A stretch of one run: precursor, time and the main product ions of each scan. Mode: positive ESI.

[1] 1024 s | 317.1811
Mz 117.0239 Int 90
Mz 118.0137 Int 100
Mz 119.0058 Int 30
Mz 193.1604 Int 7
Mz 194.1080 Int 16
Mz 195.2019 Int 13
Mz 205.0581 Int 6
Mz 261.1379 Int 7
Mz 299.2005 Int 31
Mz 300.3213 Int 8

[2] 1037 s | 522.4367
Mz 145.0375 Int 18
Mz 217.0946 Int 5
Mz 289.2495 Int 29
Mz 361.3003 Int 10
Mz 433.4869 Int 10
Mz 462.3986 Int 2
Mz 464.3379 Int 1
Mz 503.8373 Int 4
Mz 504.8333 Int 16
Mz 505.4902 Int 100

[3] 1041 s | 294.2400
Mz 126.0226 Int 5
Mz 128.9538 Int 9
Mz 151.0773 Int 10
Mz 182.1400 Int 100
Mz 227.0432 Int 5
Mz 294.2408 Int 81

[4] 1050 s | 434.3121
Mz 252.1720 Int 14
Mz 313.1194 Int 13
Mz 322.1842 Int 19
Mz 323.1089 Int 49
Mz 324.8337 Int 26
Mz 373.2481 Int 13
Mz 374.3156 Int 54
Mz 389.3676 Int 13
Mz 416.1841 Int 100
Mz 417.3538 Int 44

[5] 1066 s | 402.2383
Mz 225.1664 Int 23
Mz 276.2266 Int 16
Mz 283.2925 Int 66
Mz 317.1493 Int 16
Mz 318.2184 Int 64
Mz 339.3271 Int 67
Mz 357.3679 Int 39
Mz 366.2913 Int 39
Mz 384.3476 Int 100
Mz 385.3358 Int 69

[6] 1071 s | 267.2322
Mz 109.0698 Int 16
Mz 111.0344 Int 11
Mz 137.1160 Int 17
Mz 151.0079 Int 16
Mz 165.1789 Int 13
Mz 169.1183 Int 11
Mz 191.1610 Int 19
Mz 231.1637 Int 43
Mz 235.2693 Int 13
Mz 249.2085 Int 100

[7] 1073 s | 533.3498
Mz 413.3487 Int 33
Mz 421.4503 Int 30
Mz 473.3857 Int 43
Mz 475.4078 Int 32
Mz 487.2542 Int 21
Mz 507.1217 Int 20
Mz 515.3802 Int 100
Mz 516.5692 Int 58
Mz 522.4301 Int 25
Mz 524.8016 Int 79

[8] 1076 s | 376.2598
Mz 291.1051 Int 17
Mz 293.2016 Int 30
Mz 294.1830 Int 13
Mz 318.2908 Int 13
Mz 319.1995 Int 15
Mz 331.2875 Int 16
Mz 341.3470 Int 12
Mz 344.1386 Int 19
Mz 358.3429 Int 100
Mz 359.3380 Int 31

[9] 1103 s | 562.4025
Mz 237.1981 Int 43
Mz 474.5381 Int 29
Mz 475.5552 Int 38
Mz 502.2722 Int 45
Mz 504.2548 Int 80
Mz 517.4850 Int 35
Mz 543.9053 Int 67
Mz 544.5930 Int 100
Mz 545.5339 Int 59
Mz 554.0274 Int 67

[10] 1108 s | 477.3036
Mz 102.1276 Int 44
Mz 252.0504 Int 6
Mz 307.1079 Int 7
Mz 308.1134 Int 28
Mz 309.1154 Int 26
Mz 363.1741 Int 9
Mz 364.1754 Int 61
Mz 365.1781 Int 100
Mz 369.8307 Int 3
Mz 421.2424 Int 9

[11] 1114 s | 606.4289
Mz 184.0680 Int 18
Mz 265.3305 Int 17
Mz 493.5397 Int 40
Mz 494.4300 Int 32
Mz 521.4885 Int 42
Mz 530.3978 Int 19
Mz 548.4395 Int 37
Mz 561.9146 Int 18
Mz 588.8030 Int 100
Mz 589.5914 Int 24

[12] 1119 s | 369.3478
Mz 106.0772 Int 24
Mz 107.0294 Int 11
Mz 308.2711 Int 18
Mz 309.3010 Int 21
Mz 313.2443 Int 32
Mz 323.3537 Int 12
Mz 327.2501 Int 13
Mz 333.2698 Int 16
Mz 351.3200 Int 100
Mz 352.3973 Int 13

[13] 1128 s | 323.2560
Mz 123.0924 Int 12
Mz 165.1507 Int 7
Mz 193.2008 Int 7
Mz 197.1476 Int 11
Mz 219.1728 Int 7
Mz 221.2351 Int 10
Mz 265.1581 Int 9
Mz 267.2095 Int 8
Mz 287.2394 Int 20
Mz 305.2645 Int 100

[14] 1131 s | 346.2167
Mz 207.0940 Int 100
Mz 230.1533 Int 6
Mz 233.1377 Int 12
Mz 244.2284 Int 8
Mz 258.2466 Int 6
Mz 260.7057 Int 4
Mz 300.2275 Int 10
Mz 311.1987 Int 55
Mz 328.3682 Int 32
Mz 329.3518 Int 9

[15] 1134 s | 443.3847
Mz 323.2192 Int 35
Mz 324.3807 Int 36
Mz 383.4545 Int 26
Mz 385.2446 Int 37
Mz 387.4359 Int 26
Mz 398.3689 Int 28
Mz 415.3111 Int 28
Mz 425.3393 Int 100
Mz 426.2995 Int 28
Mz 434.8308 Int 23

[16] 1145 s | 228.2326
Mz 85.0976 Int 15
Mz 100.0569 Int 20
Mz 115.1094 Int 14
Mz 129.0815 Int 9
Mz 149.0925 Int 15
Mz 165.0710 Int 8
Mz 182.2336 Int 43
Mz 183.8533 Int 25
Mz 211.1821 Int 100
Mz 224.0475 Int 10

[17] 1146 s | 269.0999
Mz 95.1330 Int 6
Mz 109.1143 Int 10
Mz 111.1368 Int 8
Mz 125.0648 Int 4
Mz 165.1167 Int 6
Mz 193.1635 Int 11
Mz 213.2559 Int 4
Mz 223.2156 Int 5
Mz 233.2608 Int 57
Mz 251.2292 Int 100

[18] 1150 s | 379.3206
Mz 109.1011 Int 28
Mz 111.1170 Int 7
Mz 123.1168 Int 15
Mz 137.1327 Int 9
Mz 149.1325 Int 11
Mz 151.1483 Int 14
Mz 233.2267 Int 9
Mz 343.3000 Int 13
Mz 361.3103 Int 38
Mz 379.3182 Int 100

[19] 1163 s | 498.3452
Mz 104.0774 Int 4
Mz 183.9774 Int 17
Mz 185.0426 Int 8
Mz 186.0751 Int 4
Mz 437.2494 Int 13
Mz 478.5246 Int 4
Mz 479.6594 Int 3
Mz 480.4299 Int 100
Mz 481.4889 Int 6
Mz 489.9078 Int 2

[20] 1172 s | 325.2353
Mz 170.9788 Int 7
Mz 179.2148 Int 6
Mz 181.2284 Int 13
Mz 205.1592 Int 7
Mz 223.2620 Int 8
Mz 253.2678 Int 8
Mz 265.2253 Int 15
Mz 279.3086 Int 8
Mz 289.2542 Int 20
Mz 307.3467 Int 100

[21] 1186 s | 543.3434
Mz 483.4751 Int 9
Mz 485.3153 Int 38
Mz 496.4797 Int 14
Mz 498.7275 Int 8
Mz 508.4692 Int 9
Mz 511.5716 Int 9
Mz 525.5153 Int 26
Mz 526.4054 Int 34
Mz 534.9528 Int 100
Mz 535.7603 Int 13

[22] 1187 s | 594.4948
Mz 145.1774 Int 20
Mz 184.0602 Int 17
Mz 289.3153 Int 26
Mz 487.1142 Int 14
Mz 534.3062 Int 12
Mz 535.3680 Int 29
Mz 538.2703 Int 11
Mz 576.4091 Int 50
Mz 577.4467 Int 100
Mz 585.7505 Int 26

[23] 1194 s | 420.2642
Mz 122.9186 Int 11
Mz 343.2034 Int 22
Mz 360.3232 Int 18
Mz 375.4316 Int 18
Mz 376.3815 Int 16
Mz 379.2112 Int 24
Mz 385.2806 Int 11
Mz 388.3993 Int 25
Mz 402.4144 Int 89
Mz 403.3278 Int 100

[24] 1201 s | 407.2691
Mz 239.2017 Int 29
Mz 257.2948 Int 11
Mz 291.2937 Int 14
Mz 347.3149 Int 20
Mz 349.3232 Int 13
Mz 351.2931 Int 9
Mz 371.3884 Int 8
Mz 388.7451 Int 8
Mz 389.3697 Int 100
Mz 390.2671 Int 14

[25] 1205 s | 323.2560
Mz 109.0147 Int 9
Mz 123.0863 Int 8
Mz 165.1053 Int 11
Mz 263.1565 Int 10
Mz 265.3007 Int 21
Mz 267.2618 Int 8
Mz 287.2929 Int 18
Mz 304.3725 Int 7
Mz 305.3033 Int 100
Mz 306.2219 Int 7

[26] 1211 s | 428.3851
Mz 269.2221 Int 33
Mz 270.2818 Int 38
Mz 309.3701 Int 38
Mz 318.9719 Int 36
Mz 341.2499 Int 66
Mz 368.4158 Int 40
Mz 382.6986 Int 26
Mz 383.4226 Int 100
Mz 410.4242 Int 80
Mz 411.4600 Int 83

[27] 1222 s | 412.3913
Mz 128.9536 Int 17
Mz 147.1122 Int 24
Mz 204.1385 Int 30
Mz 242.0951 Int 100
Mz 301.1086 Int 52
Mz 301.1387 Int 36
Mz 311.0242 Int 20
Mz 328.0820 Int 58
Mz 338.6726 Int 20
Mz 350.3982 Int 18

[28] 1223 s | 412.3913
Mz 154.9949 Int 9
Mz 290.3012 Int 10
Mz 300.2242 Int 11
Mz 352.4091 Int 42
Mz 353.2636 Int 15
Mz 366.4445 Int 9
Mz 370.2209 Int 19
Mz 376.7844 Int 10
Mz 394.4202 Int 100
Mz 395.4026 Int 97

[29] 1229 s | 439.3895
Mz 239.1893 Int 11
Mz 240.1950 Int 8
Mz 250.2775 Int 7
Mz 317.2893 Int 10
Mz 342.2843 Int 11
Mz 379.4594 Int 11
Mz 383.3859 Int 10
Mz 403.3784 Int 15
Mz 421.3959 Int 86
Mz 422.4799 Int 100

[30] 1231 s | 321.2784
Mz 219.1822 Int 11
Mz 220.2496 Int 18
Mz 237.1911 Int 15
Mz 252.2659 Int 11
Mz 263.2835 Int 16
Mz 264.1170 Int 10
Mz 265.2063 Int 14
Mz 281.1382 Int 12
Mz 304.3074 Int 100
Mz 305.3236 Int 38

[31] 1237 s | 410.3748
Mz 148.0548 Int 5
Mz 309.3525 Int 2
Mz 350.3685 Int 100
Mz 351.3700 Int 3
Mz 352.3839 Int 29
Mz 365.4349 Int 7
Mz 369.2519 Int 8
Mz 374.3482 Int 4
Mz 392.3984 Int 36
Mz 393.4135 Int 14

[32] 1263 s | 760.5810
Mz 184.0536 Int 36
Mz 265.1983 Int 3
Mz 285.3213 Int 3
Mz 329.3696 Int 4
Mz 353.4066 Int 4
Mz 547.5057 Int 7
Mz 575.6246 Int 6
Mz 655.7728 Int 3
Mz 742.9849 Int 13
Mz 743.6897 Int 100

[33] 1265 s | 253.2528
Mz 109.1046 Int 8
Mz 111.1294 Int 12
Mz 123.0475 Int 17
Mz 137.1102 Int 9
Mz 151.1514 Int 22
Mz 165.1937 Int 8
Mz 179.2069 Int 8
Mz 195.2179 Int 11
Mz 211.1538 Int 11
Mz 235.1827 Int 100

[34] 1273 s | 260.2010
Mz 136.0286 Int 18
Mz 138.0073 Int 44
Mz 148.9849 Int 38
Mz 156.9937 Int 44
Mz 174.1443 Int 55
Mz 186.0045 Int 26
Mz 207.1605 Int 28
Mz 214.2293 Int 21
Mz 228.2565 Int 20
Mz 243.1516 Int 100

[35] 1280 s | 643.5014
Mz 377.2545 Int 3
Mz 378.2632 Int 1
Mz 445.3158 Int 20
Mz 475.3136 Int 3
Mz 489.3791 Int 9
Mz 501.3807 Int 2
Mz 514.3857 Int 1
Mz 531.3762 Int 39
Mz 557.4406 Int 12
Mz 643.5018 Int 100

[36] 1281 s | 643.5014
Mz 377.3532 Int 3
Mz 378.3561 Int 5
Mz 445.4158 Int 16
Mz 475.4849 Int 5
Mz 489.5389 Int 5
Mz 501.5107 Int 6
Mz 531.4777 Int 100
Mz 557.5250 Int 18
Mz 625.5148 Int 4
Mz 626.6785 Int 3

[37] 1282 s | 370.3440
Mz 134.9186 Int 9
Mz 190.1387 Int 7
Mz 247.1183 Int 47
Mz 248.1374 Int 100
Mz 310.2365 Int 15
Mz 314.2577 Int 11
Mz 325.3747 Int 21
Mz 352.3273 Int 84
Mz 353.3190 Int 55
Mz 355.1363 Int 41

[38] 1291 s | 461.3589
Mz 140.1429 Int 8
Mz 176.9924 Int 15
Mz 321.2717 Int 5
Mz 348.2867 Int 10
Mz 373.3469 Int 5
Mz 398.4855 Int 5
Mz 417.2372 Int 23
Mz 418.2410 Int 92
Mz 443.3458 Int 7
Mz 461.3638 Int 100

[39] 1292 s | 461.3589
Mz 279.2081 Int 11
Mz 321.3579 Int 14
Mz 348.4236 Int 16
Mz 387.3741 Int 9
Mz 405.4061 Int 12
Mz 418.3045 Int 100
Mz 419.3505 Int 8
Mz 425.4753 Int 10
Mz 443.4418 Int 70
Mz 444.4242 Int 24

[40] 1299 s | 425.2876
Mz 293.2065 Int 21
Mz 295.1908 Int 11
Mz 303.3355 Int 17
Mz 307.0698 Int 9
Mz 322.3751 Int 9
Mz 351.3705 Int 29
Mz 365.3520 Int 37
Mz 380.3647 Int 11
Mz 407.3916 Int 100
Mz 408.3881 Int 85

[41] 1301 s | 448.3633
Mz 171.0638 Int 100
Mz 329.1808 Int 6
Mz 371.1534 Int 8
Mz 390.3470 Int 3
Mz 403.2418 Int 61
Mz 413.4186 Int 3
Mz 430.4579 Int 18
Mz 431.2742 Int 11
Mz 432.2550 Int 4
Mz 440.0385 Int 5

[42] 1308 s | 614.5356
Mz 140.1087 Int 3
Mz 363.3269 Int 3
Mz 460.4528 Int 12
Mz 475.4954 Int 50
Mz 501.5269 Int 9
Mz 502.4938 Int 100
Mz 503.4963 Int 5
Mz 596.6349 Int 2
Mz 597.6147 Int 4
Mz 599.5620 Int 3

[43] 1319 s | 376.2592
Mz 222.2177 Int 19
Mz 259.3103 Int 22
Mz 302.2122 Int 20
Mz 316.8776 Int 40
Mz 318.3225 Int 20
Mz 320.3655 Int 24
Mz 335.2261 Int 46
Mz 341.3848 Int 40
Mz 358.4072 Int 100
Mz 359.3801 Int 46

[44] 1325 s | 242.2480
Mz 88.0426 Int 12
Mz 142.0746 Int 10
Mz 156.1569 Int 7
Mz 156.8938 Int 7
Mz 182.0415 Int 17
Mz 186.0222 Int 11
Mz 187.0277 Int 10
Mz 200.2499 Int 100
Mz 224.1949 Int 60
Mz 225.0998 Int 21

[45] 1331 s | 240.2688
Mz 83.1080 Int 17
Mz 97.0828 Int 53
Mz 125.1570 Int 15
Mz 138.0582 Int 16
Mz 155.0718 Int 16
Mz 181.1985 Int 74
Mz 199.0002 Int 26
Mz 212.1396 Int 52
Mz 222.2473 Int 100
Mz 223.1642 Int 53

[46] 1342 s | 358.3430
Mz 117.9402 Int 36
Mz 120.1141 Int 36
Mz 123.1335 Int 40
Mz 123.8717 Int 34
Mz 149.9639 Int 37
Mz 203.1936 Int 34
Mz 297.2983 Int 100
Mz 302.1896 Int 61
Mz 303.0763 Int 88

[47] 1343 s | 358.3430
Mz 186.1877 Int 23
Mz 191.0174 Int 13
Mz 257.1618 Int 15
Mz 282.3543 Int 26
Mz 297.2877 Int 27
Mz 302.2333 Int 29
Mz 312.2631 Int 13
Mz 314.2622 Int 13
Mz 340.3958 Int 100
Mz 341.2545 Int 47

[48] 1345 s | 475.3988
Mz 209.1528 Int 5
Mz 321.3338 Int 26
Mz 363.2721 Int 100
Mz 364.2681 Int 4
Mz 376.2651 Int 2
Mz 403.4716 Int 9
Mz 419.2968 Int 6
Mz 457.4104 Int 4
Mz 460.3955 Int 16
Mz 461.4061 Int 3

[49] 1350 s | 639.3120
Mz 337.0239 Int 3
Mz 338.0271 Int 3
Mz 393.0866 Int 5
Mz 394.0899 Int 8
Mz 395.0913 Int 6
Mz 526.1840 Int 13
Mz 527.1863 Int 31
Mz 582.2458 Int 23
Mz 583.2487 Int 100
Mz 639.3116 Int 15

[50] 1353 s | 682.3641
Mz 147.1176 Int 1
Mz 239.0472 Int 2
Mz 295.1094 Int 1
Mz 337.0236 Int 9
Mz 393.0863 Int 18
Mz 469.1180 Int 5
Mz 525.1804 Int 42
Mz 581.2425 Int 100
Mz 637.3052 Int 12

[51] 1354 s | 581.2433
Mz 147.1172 Int 4
Mz 189.1642 Int 1
Mz 239.0474 Int 5
Mz 295.1098 Int 3
Mz 337.0242 Int 27
Mz 393.0870 Int 42
Mz 413.0562 Int 1
Mz 469.1185 Int 22
Mz 525.1811 Int 100
Mz 581.2435 Int 98

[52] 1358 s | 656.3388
Mz 176.0779 Int 4
Mz 255.8782 Int 4
Mz 292.2017 Int 29
Mz 293.2054 Int 21
Mz 376.2597 Int 79
Mz 377.2628 Int 100
Mz 485.2844 Int 5
Mz 527.3672 Int 19
Mz 595.7781 Int 4
Mz 611.4238 Int 57

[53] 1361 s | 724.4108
Mz 309.2499 Int 33
Mz 570.0579 Int 51
Mz 591.7130 Int 27
Mz 675.9055 Int 27
Mz 679.6252 Int 28
Mz 689.8960 Int 27
Mz 690.7592 Int 30
Mz 705.9643 Int 39
Mz 706.6649 Int 100
Mz 707.7377 Int 40

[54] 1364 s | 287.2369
Mz 109.1382 Int 62
Mz 134.9821 Int 100
Mz 149.1113 Int 71
Mz 163.1465 Int 68
Mz 165.1405 Int 43
Mz 177.0708 Int 30
Mz 191.1693 Int 28
Mz 203.1332 Int 48
Mz 231.2476 Int 99
Mz 269.2814 Int 82

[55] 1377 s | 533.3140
Mz 405.3570 Int 11
Mz 473.4471 Int 18
Mz 475.5071 Int 12
Mz 488.3960 Int 25
Mz 489.3002 Int 11
Mz 498.4376 Int 13
Mz 515.5177 Int 100
Mz 516.6114 Int 23
Mz 525.0052 Int 54
Mz 526.5853 Int 11

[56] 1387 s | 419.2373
Mz 116.9723 Int 38
Mz 181.0118 Int 3
Mz 193.0312 Int 22
Mz 219.0429 Int 9
Mz 221.0561 Int 52
Mz 297.1434 Int 100
Mz 323.2012 Int 3
Mz 345.1873 Int 3
Mz 363.1551 Int 12
Mz 401.2816 Int 17

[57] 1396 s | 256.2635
Mz 111.0258 Int 24
Mz 116.0888 Int 34
Mz 123.1346 Int 63
Mz 165.1242 Int 54
Mz 173.1052 Int 51
Mz 187.2408 Int 100
Mz 191.1949 Int 26
Mz 201.1806 Int 89
Mz 214.1669 Int 41
Mz 215.1620 Int 72

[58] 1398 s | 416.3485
Mz 178.2056 Int 14
Mz 283.3143 Int 92
Mz 290.2602 Int 18
Mz 297.3318 Int 80
Mz 314.2347 Int 16
Mz 356.1963 Int 33
Mz 381.3117 Int 16
Mz 398.3963 Int 70
Mz 399.3008 Int 100
Mz 408.1113 Int 22

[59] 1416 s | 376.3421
Mz 82.9672 Int 16
Mz 85.0409 Int 10
Mz 95.0438 Int 7
Mz 99.0373 Int 5
Mz 112.9641 Int 37
Mz 130.9616 Int 100
Mz 191.1568 Int 5
Mz 275.2985 Int 5
Mz 331.2441 Int 7
Mz 358.4371 Int 9

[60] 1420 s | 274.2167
Mz 147.0595 Int 15
Mz 160.0575 Int 9
Mz 169.1689 Int 8
Mz 178.2095 Int 15
Mz 204.2144 Int 22
Mz 213.9909 Int 10
Mz 232.2517 Int 14
Mz 239.2434 Int 22
Mz 256.1826 Int 47
Mz 257.1697 Int 100

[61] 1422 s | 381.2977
Mz 112.9668 Int 14
Mz 126.9910 Int 10
Mz 139.0898 Int 4
Mz 277.3116 Int 18
Mz 291.3139 Int 6
Mz 307.2364 Int 4
Mz 321.2914 Int 6
Mz 345.3730 Int 9
Mz 363.3360 Int 100
Mz 364.2360 Int 4

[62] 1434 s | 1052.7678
Mz 357.3605 Int 13
Mz 485.4365 Int 17
Mz 655.1244 Int 8
Mz 718.6324 Int 9
Mz 811.7448 Int 10
Mz 967.7426 Int 12
Mz 968.5659 Int 9
Mz 977.5285 Int 9
Mz 1035.4847 Int 53
Mz 1036.0900 Int 100

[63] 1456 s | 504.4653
Mz 140.1366 Int 3
Mz 363.3940 Int 8
Mz 364.4147 Int 23
Mz 365.3331 Int 6
Mz 390.4228 Int 24
Mz 391.4213 Int 63
Mz 392.4349 Int 15
Mz 443.3712 Int 100
Mz 461.3527 Int 89
Mz 486.4315 Int 18

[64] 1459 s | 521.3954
Mz 148.9716 Int 7
Mz 447.4575 Int 14
Mz 460.4019 Int 10
Mz 461.4065 Int 30
Mz 465.2762 Int 11
Mz 477.7166 Int 13
Mz 478.3273 Int 14
Mz 486.4674 Int 8
Mz 503.3887 Int 100
Mz 504.3952 Int 50

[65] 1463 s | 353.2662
Mz 95.0270 Int 39
Mz 109.0337 Int 81
Mz 123.0175 Int 66
Mz 137.0402 Int 43
Mz 151.0836 Int 100
Mz 165.0695 Int 43
Mz 191.1372 Int 43
Mz 193.1327 Int 90
Mz 317.3262 Int 87
Mz 335.3205 Int 93

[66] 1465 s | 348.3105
Mz 90.0633 Int 78
Mz 164.2102 Int 77
Mz 180.9809 Int 74
Mz 227.1463 Int 86
Mz 235.2507 Int 67
Mz 289.2686 Int 100
Mz 318.8249 Int 88

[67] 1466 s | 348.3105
Mz 89.0479 Int 19
Mz 133.1117 Int 24
Mz 134.1010 Int 26
Mz 151.0780 Int 100
Mz 152.0800 Int 26
Mz 184.8886 Int 12
Mz 288.1203 Int 14
Mz 290.9044 Int 21
Mz 330.3859 Int 78
Mz 331.2942 Int 47

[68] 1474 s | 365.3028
Mz 123.0931 Int 7
Mz 165.2118 Int 7
Mz 197.2008 Int 7
Mz 243.3033 Int 7
Mz 281.3502 Int 10
Mz 305.3320 Int 9
Mz 309.3120 Int 12
Mz 329.4030 Int 11
Mz 333.3558 Int 7
Mz 347.3339 Int 100

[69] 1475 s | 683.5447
Mz 355.2725 Int 20
Mz 429.1758 Int 100
Mz 581.3301 Int 22
Mz 607.5627 Int 58
Mz 609.6881 Int 58
Mz 610.4227 Int 33
Mz 638.8257 Int 28
Mz 648.5405 Int 23
Mz 665.5491 Int 74
Mz 666.6172 Int 73

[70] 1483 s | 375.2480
Mz 118.0886 Int 6
Mz 136.9310 Int 20
Mz 253.3079 Int 3
Mz 258.2581 Int 20
Mz 301.1979 Int 100
Mz 302.2793 Int 3
Mz 319.2579 Int 3
Mz 330.3403 Int 3
Mz 357.3319 Int 16
Mz 358.3176 Int 6

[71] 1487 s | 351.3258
Mz 95.0852 Int 25
Mz 109.1011 Int 54
Mz 111.1172 Int 15
Mz 123.1167 Int 49
Mz 137.1323 Int 20
Mz 151.1485 Int 27
Mz 293.2838 Int 100
Mz 309.3153 Int 80
Mz 333.2806 Int 19
Mz 333.3136 Int 26

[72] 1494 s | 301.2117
Mz 179.1948 Int 15
Mz 199.1855 Int 21
Mz 205.2036 Int 39
Mz 217.2729 Int 47
Mz 243.0755 Int 26
Mz 245.2327 Int 70
Mz 255.3218 Int 16
Mz 266.2228 Int 18
Mz 283.3157 Int 100
Mz 284.3497 Int 24

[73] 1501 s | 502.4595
Mz 140.0685 Int 7
Mz 251.2405 Int 5
Mz 363.4147 Int 43
Mz 377.4323 Int 6
Mz 389.4244 Int 7
Mz 390.3420 Int 100
Mz 391.3850 Int 4
Mz 444.3253 Int 4
Mz 484.5477 Int 14
Mz 485.3666 Int 28

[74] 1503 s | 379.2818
Mz 235.2531 Int 6
Mz 319.2686 Int 27
Mz 321.3423 Int 8
Mz 323.3211 Int 26
Mz 333.3908 Int 8
Mz 334.3972 Int 74
Mz 337.3654 Int 6
Mz 343.4064 Int 13
Mz 361.3508 Int 100
Mz 362.3569 Int 21

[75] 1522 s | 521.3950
Mz 375.3427 Int 8
Mz 417.3745 Int 10
Mz 458.3374 Int 9
Mz 459.6701 Int 9
Mz 461.4389 Int 63
Mz 463.4951 Int 16
Mz 501.7237 Int 8
Mz 503.5283 Int 100
Mz 504.4657 Int 33
Mz 513.3417 Int 10

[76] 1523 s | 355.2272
Mz 266.9987 Int 4
Mz 285.0094 Int 10
Mz 295.1943 Int 100
Mz 296.1982 Int 6
Mz 299.1613 Int 3
Mz 313.2048 Int 48
Mz 326.3423 Int 5
Mz 336.3248 Int 4
Mz 337.3286 Int 3
Mz 355.2278 Int 62

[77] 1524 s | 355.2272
Mz 211.1540 Int 3
Mz 255.2695 Int 4
Mz 295.1794 Int 100
Mz 296.2165 Int 8
Mz 299.1705 Int 38
Mz 309.2393 Int 4
Mz 313.2186 Int 21
Mz 327.3366 Int 7
Mz 337.2131 Int 30
Mz 338.2117 Int 12

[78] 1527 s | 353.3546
Mz 123.1319 Int 9
Mz 151.1633 Int 11
Mz 165.2010 Int 7
Mz 179.1658 Int 9
Mz 193.1971 Int 7
Mz 211.1877 Int 7
Mz 225.1443 Int 8
Mz 293.3296 Int 12
Mz 309.3258 Int 7
Mz 335.4133 Int 100

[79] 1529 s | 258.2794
Mz 181.0711 Int 12
Mz 184.1878 Int 18
Mz 197.1802 Int 11
Mz 210.1826 Int 13
Mz 212.2637 Int 8
Mz 216.2192 Int 14
Mz 228.1154 Int 10
Mz 230.1086 Int 11
Mz 231.2115 Int 11
Mz 241.2634 Int 100

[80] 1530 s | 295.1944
Mz 97.1150 Int 17
Mz 109.0889 Int 20
Mz 111.0665 Int 17
Mz 123.0230 Int 12
Mz 137.1038 Int 14
Mz 151.1328 Int 14
Mz 193.2436 Int 26
Mz 221.1372 Int 14
Mz 235.1651 Int 13
Mz 277.3292 Int 100

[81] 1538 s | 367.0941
Mz 123.0611 Int 47
Mz 137.0852 Int 22
Mz 151.1523 Int 14
Mz 293.2222 Int 22
Mz 307.2647 Int 15
Mz 309.0193 Int 75
Mz 311.2063 Int 73
Mz 331.4041 Int 28
Mz 339.9338 Int 23
Mz 349.3457 Int 100

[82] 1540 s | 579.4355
Mz 301.2108 Int 100
Mz 302.3521 Int 10
Mz 322.8029 Int 4
Mz 369.3847 Int 6
Mz 519.4979 Int 10
Mz 521.5545 Int 8
Mz 549.3751 Int 6
Mz 561.5312 Int 21
Mz 562.4211 Int 40
Mz 570.8723 Int 16

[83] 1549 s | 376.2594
Mz 150.0458 Int 9
Mz 155.1158 Int 16
Mz 167.2040 Int 10
Mz 208.1232 Int 9
Mz 250.2539 Int 9
Mz 278.3145 Int 9
Mz 293.1721 Int 16
Mz 341.3140 Int 11
Mz 358.4402 Int 100
Mz 359.4262 Int 17

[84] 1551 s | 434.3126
Mz 322.8893 Int 11
Mz 356.2578 Int 13
Mz 374.2346 Int 33
Mz 376.3365 Int 32
Mz 377.4580 Int 12
Mz 389.3584 Int 24
Mz 398.1798 Int 26
Mz 399.3547 Int 18
Mz 416.3298 Int 100
Mz 417.3858 Int 87

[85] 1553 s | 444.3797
Mz 221.2797 Int 15
Mz 257.2429 Int 23
Mz 381.2474 Int 18
Mz 384.2378 Int 16
Mz 388.3211 Int 15
Mz 398.4104 Int 23
Mz 399.4194 Int 14
Mz 425.7697 Int 26
Mz 426.4015 Int 100
Mz 427.4114 Int 65

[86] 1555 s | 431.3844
Mz 130.9844 Int 6
Mz 149.0378 Int 6
Mz 163.0616 Int 12
Mz 173.0437 Int 40
Mz 191.0777 Int 10
Mz 198.1282 Int 5
Mz 209.1147 Int 17
Mz 226.1086 Int 11
Mz 228.1501 Int 23
Mz 244.1020 Int 100

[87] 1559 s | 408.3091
Mz 220.1568 Int 14
Mz 221.1487 Int 90
Mz 222.1236 Int 21
Mz 248.1988 Int 10
Mz 249.1754 Int 27
Mz 250.1606 Int 100
Mz 266.1631 Int 72
Mz 362.3466 Int 68
Mz 363.2665 Int 30
Mz 390.3594 Int 13

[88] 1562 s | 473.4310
Mz 239.2950 Int 14
Mz 388.2612 Int 18
Mz 399.3486 Int 35
Mz 413.4603 Int 21
Mz 415.2912 Int 15
Mz 417.3991 Int 50
Mz 428.4485 Int 20
Mz 430.2819 Int 14
Mz 455.5009 Int 100
Mz 456.5078 Int 54

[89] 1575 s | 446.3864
Mz 320.2998 Int 10
Mz 355.3942 Int 9
Mz 373.3929 Int 12
Mz 405.3744 Int 12
Mz 410.4346 Int 19
Mz 411.3393 Int 14
Mz 428.4218 Int 90
Mz 429.4145 Int 87
Mz 430.2556 Int 100
Mz 431.1069 Int 10

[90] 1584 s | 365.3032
Mz 95.1288 Int 7
Mz 109.0546 Int 10
Mz 123.0444 Int 15
Mz 151.1156 Int 6
Mz 165.1141 Int 16
Mz 191.1561 Int 8
Mz 205.2164 Int 7
Mz 305.3338 Int 9
Mz 307.2939 Int 25
Mz 347.3412 Int 100

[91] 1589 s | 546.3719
Mz 415.3067 Int 6
Mz 459.2609 Int 7
Mz 483.3985 Int 6
Mz 487.3365 Int 100
Mz 488.3843 Int 8
Mz 501.5133 Int 12
Mz 511.4491 Int 12
Mz 527.5555 Int 8
Mz 528.4254 Int 31
Mz 529.4918 Int 85

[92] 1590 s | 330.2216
Mz 83.9621 Int 7
Mz 129.9753 Int 8
Mz 245.1540 Int 11
Mz 267.1710 Int 17
Mz 270.2535 Int 100
Mz 272.0923 Int 11
Mz 274.2606 Int 8
Mz 285.2128 Int 11
Mz 312.3809 Int 52
Mz 313.2945 Int 8

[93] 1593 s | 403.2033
Mz 202.9548 Int 4
Mz 283.2927 Int 19
Mz 284.2510 Int 6
Mz 300.2921 Int 5
Mz 329.2082 Int 13
Mz 347.1791 Int 100
Mz 348.1757 Int 8
Mz 361.3704 Int 5
Mz 385.3026 Int 42
Mz 386.4749 Int 7

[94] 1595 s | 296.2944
Mz 111.1095 Int 44
Mz 156.1464 Int 21
Mz 170.1456 Int 44
Mz 184.1548 Int 56
Mz 198.1319 Int 63
Mz 212.2210 Int 69
Mz 226.2091 Int 65
Mz 240.2408 Int 58
Mz 278.2567 Int 100
Mz 279.2834 Int 51

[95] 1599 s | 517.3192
Mz 327.2322 Int 11
Mz 387.3640 Int 13
Mz 432.3793 Int 11
Mz 435.4265 Int 11
Mz 457.3943 Int 28
Mz 459.2644 Int 17
Mz 460.1987 Int 14
Mz 461.4911 Int 23
Mz 499.5279 Int 100
Mz 500.4737 Int 15

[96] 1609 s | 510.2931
Mz 167.9703 Int 8
Mz 384.3077 Int 12
Mz 425.2132 Int 2
Mz 426.3434 Int 24
Mz 449.2563 Int 100
Mz 450.4319 Int 4
Mz 452.3944 Int 2
Mz 465.4583 Int 3
Mz 492.4685 Int 9
Mz 493.4727 Int 11

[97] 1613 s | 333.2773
Mz 149.0656 Int 36
Mz 151.1742 Int 28
Mz 179.2229 Int 20
Mz 193.2324 Int 21
Mz 203.1964 Int 18
Mz 249.2472 Int 13
Mz 274.8598 Int 18
Mz 291.1854 Int 16
Mz 297.2858 Int 17
Mz 315.2893 Int 100

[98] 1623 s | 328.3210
Mz 95.0852 Int 15
Mz 97.1010 Int 23
Mz 111.1170 Int 14
Mz 254.2837 Int 10
Mz 267.2687 Int 57
Mz 268.3000 Int 55
Mz 300.3169 Int 18
Mz 310.3105 Int 90
Mz 311.2946 Int 36
Mz 328.3170 Int 100

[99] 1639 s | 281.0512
Mz 95.1264 Int 10
Mz 97.1116 Int 14
Mz 111.1441 Int 11
Mz 123.0590 Int 20
Mz 179.2303 Int 17
Mz 224.8450 Int 19
Mz 235.2733 Int 30
Mz 245.3088 Int 23
Mz 263.2659 Int 100
Mz 264.1173 Int 12

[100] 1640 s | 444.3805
Mz 223.1827 Int 51
Mz 224.2248 Int 62
Mz 318.1876 Int 37
Mz 371.0506 Int 16
Mz 384.4069 Int 18
Mz 387.2741 Int 36
Mz 388.2915 Int 97
Mz 399.3766 Int 20
Mz 426.4718 Int 100
Mz 427.4370 Int 82

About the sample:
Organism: Homo sapiens
Instrument: LTQ Orbitrap Velos
Preparation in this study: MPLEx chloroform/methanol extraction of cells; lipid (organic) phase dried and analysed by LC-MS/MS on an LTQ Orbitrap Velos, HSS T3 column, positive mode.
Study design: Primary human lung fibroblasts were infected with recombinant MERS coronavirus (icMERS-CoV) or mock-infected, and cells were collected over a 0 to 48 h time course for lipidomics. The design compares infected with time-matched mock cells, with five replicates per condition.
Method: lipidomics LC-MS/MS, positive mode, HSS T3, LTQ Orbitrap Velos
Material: primary lung fibroblasts
Treatment: icMERS-CoV infection
Time: 0 h
Dataset: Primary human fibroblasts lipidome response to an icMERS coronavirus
